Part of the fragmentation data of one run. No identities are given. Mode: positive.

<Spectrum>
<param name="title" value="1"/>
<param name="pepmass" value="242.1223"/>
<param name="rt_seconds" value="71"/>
<mzs>99.1045 144.1262 149.1687 182.0933 206.2520</mzs>
<intensities>78 52 80 100 59</intensities>
</Spectrum>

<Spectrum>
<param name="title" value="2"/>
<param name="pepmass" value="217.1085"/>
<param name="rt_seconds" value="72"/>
<mzs>59.0706 97.0844 111.0429 138.0859 155.1263 158.0845 159.0807 173.1595 199.1720</mzs>
<intensities>9 9 5 3 72 13 6 100 69</intensities>
</Spectrum>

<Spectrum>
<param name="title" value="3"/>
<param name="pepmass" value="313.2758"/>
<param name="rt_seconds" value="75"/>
<mzs>134.1231 173.0572 239.2387 257.2488 268.2630 310.6848 313.2762</mzs>
<intensities>3 4 4 9 6 4 100</intensities>
</Spectrum>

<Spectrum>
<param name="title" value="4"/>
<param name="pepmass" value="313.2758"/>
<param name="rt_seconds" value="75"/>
<mzs>81.0940 91.0604 95.1323 97.1314 111.1394 137.1675 149.0655 183.1875 205.1566 215.2524 221.2658 253.2176 295.3480 296.1819</mzs>
<intensities>48 84 83 46 57 33 35 29 53 42 72 29 100 46</intensities>
</Spectrum>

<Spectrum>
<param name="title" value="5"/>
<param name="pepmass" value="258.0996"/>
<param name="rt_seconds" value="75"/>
<mzs>132.9471 159.0813 184.0022 204.7636 217.9968 244.2881 258.0974</mzs>
<intensities>2 2 2 2 2 2 100</intensities>
</Spectrum>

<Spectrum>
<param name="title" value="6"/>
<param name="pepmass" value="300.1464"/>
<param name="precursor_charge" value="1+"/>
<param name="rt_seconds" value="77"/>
<mzs>74.0313 98.9396 105.1337 111.1507 157.0362 179.1698 207.2325 214.9093 241.2814 244.1545 268.3284 269.2867 282.2033 283.2738</mzs>
<intensities>8 10 7 17 7 5 8 8 13 9 67 10 100 69</intensities>
</Spectrum>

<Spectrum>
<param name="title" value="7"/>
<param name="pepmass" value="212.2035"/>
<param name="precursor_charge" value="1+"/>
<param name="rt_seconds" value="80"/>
<mzs>115.1311 136.1177 140.1765 155.0542 180.1176 182.0808</mzs>
<intensities>12 100 15 13 23 9</intensities>
</Spectrum>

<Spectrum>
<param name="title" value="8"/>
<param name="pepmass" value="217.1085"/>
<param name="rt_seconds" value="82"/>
<mzs>58.9980 111.1016 129.1293 130.0641 135.1156 155.1383 156.1703 157.0585 158.1340 173.1480 199.1519</mzs>
<intensities>5 20 17 5 5 47 3 18 13 100 87</intensities>
</Spectrum>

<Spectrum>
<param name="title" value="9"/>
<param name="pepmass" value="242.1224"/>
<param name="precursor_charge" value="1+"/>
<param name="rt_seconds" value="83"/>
<mzs>80.9897 115.0467 142.1393 179.2023 199.2198 201.0287 207.2435 224.1542 225.1982</mzs>
<intensities>20 5 28 8 5 14 22 47 100</intensities>
</Spectrum>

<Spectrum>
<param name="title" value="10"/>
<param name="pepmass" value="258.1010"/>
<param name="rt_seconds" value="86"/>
<mzs>98.0592 151.0558 184.1881 186.7825 258.0975</mzs>
<intensities>2 2 2 2 100</intensities>
</Spectrum>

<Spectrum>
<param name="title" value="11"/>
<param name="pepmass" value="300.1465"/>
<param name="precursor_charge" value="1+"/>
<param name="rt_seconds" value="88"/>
<mzs>106.0007 169.2096 187.1616 194.0978 212.2382 222.2621 225.1570 244.3097 254.3219 264.2521 269.2670 281.3194 282.3069 283.2558</mzs>
<intensities>13 4 6 4 9 11 12 26 8 7 19 8 23 100</intensities>
</Spectrum>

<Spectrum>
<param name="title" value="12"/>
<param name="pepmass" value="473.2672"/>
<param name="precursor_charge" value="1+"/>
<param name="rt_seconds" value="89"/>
<mzs>123.0169 138.9038 199.0111 246.1908 255.2692 293.1572 359.2709 385.1629 386.2722 387.8738 414.4320 415.4201 423.2671 455.4698</mzs>
<intensities>22 19 41 23 66 26 45 29 31 26 19 86 23 100</intensities>
</Spectrum>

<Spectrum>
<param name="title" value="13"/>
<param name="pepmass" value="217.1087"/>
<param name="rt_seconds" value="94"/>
<mzs>59.0714 89.0489 111.1221 128.0213 129.0890 130.0708 155.1396 157.9325 161.1335 173.1484 175.9764 199.1842</mzs>
<intensities>2 12 18 7 31 5 99 9 5 76 2 100</intensities>
</Spectrum>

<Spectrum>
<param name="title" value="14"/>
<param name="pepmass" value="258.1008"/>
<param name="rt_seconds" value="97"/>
<mzs>103.9135 122.0176 123.9160 214.9246 231.1158 258.0973</mzs>
<intensities>2 2 2 2 2 100</intensities>
</Spectrum>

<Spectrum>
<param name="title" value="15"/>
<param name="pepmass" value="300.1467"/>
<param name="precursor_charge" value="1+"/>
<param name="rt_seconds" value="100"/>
<mzs>123.1318 125.1035 158.1258 183.1345 211.1243 213.1768 225.2003 239.9973 258.2836 264.1621 265.1573 268.3196 281.7798 283.1594</mzs>
<intensities>9 8 3 5 23 8 8 10 4 10 8 79 13 100</intensities>
</Spectrum>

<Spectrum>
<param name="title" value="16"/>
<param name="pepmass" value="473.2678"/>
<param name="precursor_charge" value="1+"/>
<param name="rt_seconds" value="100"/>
<mzs>259.0780 281.1467 353.2625 356.9898 367.2193 372.9431 386.2620 388.1266 399.1689 412.8733 415.1153 430.3478 430.9992 455.2107</mzs>
<intensities>15 18 14 29 13 23 30 21 100 29 85 24 21 81</intensities>
</Spectrum>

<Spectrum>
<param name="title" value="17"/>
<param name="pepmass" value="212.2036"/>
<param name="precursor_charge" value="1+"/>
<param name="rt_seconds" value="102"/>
<mzs>72.0999 136.1778 142.1234 178.1880 180.1621 195.1835</mzs>
<intensities>100 40 15 35 17 80</intensities>
</Spectrum>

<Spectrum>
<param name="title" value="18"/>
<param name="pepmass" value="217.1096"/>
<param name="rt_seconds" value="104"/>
<mzs>58.9980 83.1197 88.9390 111.0723 125.1108 155.0048 173.0529 199.1035</mzs>
<intensities>7 3 2 4 6 68 53 100</intensities>
</Spectrum>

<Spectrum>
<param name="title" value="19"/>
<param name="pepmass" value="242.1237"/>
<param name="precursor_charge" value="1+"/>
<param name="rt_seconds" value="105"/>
<mzs>106.0671 111.9029 119.8525 136.8288 137.1268 225.1500 236.0574 242.1219</mzs>
<intensities>1 1 1 2 2 3 2 100</intensities>
</Spectrum>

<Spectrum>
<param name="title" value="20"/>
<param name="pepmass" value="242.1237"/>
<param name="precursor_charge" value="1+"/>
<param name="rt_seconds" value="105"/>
<mzs>86.0545 87.0382 137.0342 142.0944 179.1767 190.2239 214.2314 224.2144 225.1812</mzs>
<intensities>6 6 17 13 4 5 17 100 77</intensities>
</Spectrum>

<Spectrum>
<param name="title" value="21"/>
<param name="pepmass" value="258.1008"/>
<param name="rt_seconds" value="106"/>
<mzs>134.1543 152.1576 165.8714 168.9357 171.1592 173.0528 177.0315 204.0714 235.2383 237.0798 258.0975</mzs>
<intensities>2 2 2 2 2 2 2 2 2 2 100</intensities>
</Spectrum>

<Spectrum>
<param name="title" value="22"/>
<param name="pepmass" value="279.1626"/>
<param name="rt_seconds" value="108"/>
<mzs>109.1462 111.0580 141.1256 149.1672 159.1580 169.2117 205.0578 209.1815 221.1700 223.0739 237.7446 251.1418 261.2523 262.3310</mzs>
<intensities>7 3 2 40 12 11 100 2 19 4 4 15 67 12</intensities>
</Spectrum>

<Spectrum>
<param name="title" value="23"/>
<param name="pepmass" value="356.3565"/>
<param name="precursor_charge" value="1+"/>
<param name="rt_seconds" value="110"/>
<mzs>140.0594 169.9563 184.1574 190.1934 223.2105 249.0846 264.1817 270.9661 271.7758 280.9389 310.3038 313.2377 338.3756 339.3839</mzs>
<intensities>46 11 18 10 21 35 19 22 12 32 25 15 92 100</intensities>
</Spectrum>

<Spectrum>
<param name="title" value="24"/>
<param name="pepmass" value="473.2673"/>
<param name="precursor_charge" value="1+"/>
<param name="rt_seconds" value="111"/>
<mzs>125.1041 220.0136 308.9438 353.0917 355.0226 357.2350 381.2458 389.0565 391.2125 392.8310 438.2903 447.1743 455.1501 456.2487</mzs>
<intensities>14 18 31 35 14 40 15 17 100 52 38 12 73 23</intensities>
</Spectrum>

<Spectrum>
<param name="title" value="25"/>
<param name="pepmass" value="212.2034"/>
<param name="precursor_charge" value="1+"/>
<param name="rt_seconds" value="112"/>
<mzs>127.0859 140.1803 141.1080 143.9552 153.1805 180.2034 194.2138 195.2263</mzs>
<intensities>17 6 59 29 94 26 64 100</intensities>
</Spectrum>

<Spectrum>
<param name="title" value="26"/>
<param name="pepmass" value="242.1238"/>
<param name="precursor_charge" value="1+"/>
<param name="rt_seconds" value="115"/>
<mzs>100.0114 142.1804 160.1077 164.2130 184.0573 186.0464 195.9874 214.0521 224.2044 225.1179</mzs>
<intensities>4 25 2 2 6 5 11 24 22 100</intensities>
</Spectrum>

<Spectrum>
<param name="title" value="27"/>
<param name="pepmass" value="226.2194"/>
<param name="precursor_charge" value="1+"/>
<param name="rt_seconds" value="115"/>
<mzs>99.0754 100.1340 136.1275 152.1551 166.1918 167.1660 180.2193 181.1828 192.1397 208.1956</mzs>
<intensities>4 8 9 12 32 61 10 8 12 100</intensities>
</Spectrum>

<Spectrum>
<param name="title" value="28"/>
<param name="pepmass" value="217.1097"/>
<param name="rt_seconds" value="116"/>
<mzs>88.0190 109.0929 125.0809 133.0554 142.9357 147.0992 154.9485 158.0089 159.1270 173.2000 199.1368</mzs>
<intensities>6 9 6 5 3 6 97 28 6 100 73</intensities>
</Spectrum>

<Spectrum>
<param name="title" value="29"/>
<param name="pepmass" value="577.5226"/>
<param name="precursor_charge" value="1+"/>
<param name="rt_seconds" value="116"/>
<mzs>121.0179 149.1609 151.0166 177.0619 211.1044 247.2988 265.2964 305.2566 313.3013 341.2315 517.2333 545.8910 559.4521 560.3837</mzs>
<intensities>31 18 30 27 19 67 100 25 79 17 34 18 66 19</intensities>
</Spectrum>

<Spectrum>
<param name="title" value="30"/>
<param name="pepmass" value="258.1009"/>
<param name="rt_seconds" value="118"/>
<mzs>114.1250 138.9914 148.0485 229.7386 251.9010 256.3125 258.0973</mzs>
<intensities>2 2 2 2 2 2 100</intensities>
</Spectrum>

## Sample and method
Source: Homo sapiens
Mass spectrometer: LTQ Orbitrap Velos
Study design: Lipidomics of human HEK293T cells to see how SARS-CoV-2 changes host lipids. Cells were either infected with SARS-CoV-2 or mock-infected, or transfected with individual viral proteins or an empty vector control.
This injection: material: cells; time: 48 h; treatment: viral protein NSP11 plasmid; strain: HEK293T
Study: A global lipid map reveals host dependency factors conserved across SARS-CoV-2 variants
